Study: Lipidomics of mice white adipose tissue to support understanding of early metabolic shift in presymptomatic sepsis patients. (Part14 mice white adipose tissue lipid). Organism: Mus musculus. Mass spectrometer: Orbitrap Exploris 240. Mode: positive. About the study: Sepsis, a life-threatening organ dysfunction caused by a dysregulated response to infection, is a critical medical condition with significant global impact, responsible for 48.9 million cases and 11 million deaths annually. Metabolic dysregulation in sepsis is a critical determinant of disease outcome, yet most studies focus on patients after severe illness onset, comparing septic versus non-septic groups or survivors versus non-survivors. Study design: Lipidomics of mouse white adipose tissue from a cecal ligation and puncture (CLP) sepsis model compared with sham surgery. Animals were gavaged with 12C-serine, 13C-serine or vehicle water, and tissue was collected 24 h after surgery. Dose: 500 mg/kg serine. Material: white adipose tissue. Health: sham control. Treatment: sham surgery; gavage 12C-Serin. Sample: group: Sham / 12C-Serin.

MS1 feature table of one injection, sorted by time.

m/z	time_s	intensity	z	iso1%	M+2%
643.486	252	1.6e5	-	-	-
822.147	253	5.7e5	1	62	54
934.639	253	2.6e5	1	53	-
656.225	253	2.6e5	1	59	-
642.211	254	8.7e5	1	58	43
538.447	254	2.6e5	1	41	-
801.551	256	1.9e5	1	62	-
852.230	257	3.2e5	1	85	69
730.245	257	6.6e5	1	68	50
667.177	257	6.1e5	1	59	-
685.186	257	5.0e5	-	-	-
758.276	257	4.2e5	-	-	-
686.187	257	3.9e5	1	66	29
759.278	257	3.3e5	1	74	31
723.143	257	2.5e5	1	58	54
505.087	257	2.3e5	1	44	30
707.169	257	2.1e5	1	65	45
664.515	259	1.5e5	1	36	-
538.182	260	2.5e5	1	56	37
326.342	261	1.5e5	-	-	-
819.242	262	2.3e5	-	-	-
818.241	263	2.6e5	-	-	-
726.530	264	1.6e6	1	52	14
670.468	264	1.2e6	1	39	9
822.147	264	7.4e5	1	83	76
698.499	264	3.4e5	1	55	-
712.515	264	2.1e5	1	51	-
429.089	264	1.8e5	1	41	25
653.441	264	1.6e5	-	-	-
503.887	264	1.7e6	2	63	-
1006.767	264	4.7e5	1	66	21
714.250	264	3.0e5	1	59	47
728.143	265	3.4e5	1	65	35
790.212	266	1.7e6	1	72	50
783.110	266	6.9e5	1	68	54
804.227	266	6.8e5	1	68	60
727.143	266	4.4e5	-	-	-
853.230	266	2.2e5	1	82	-
820.241	266	1.7e5	1	54	66
496.472	266	4.5e5	1	29	-
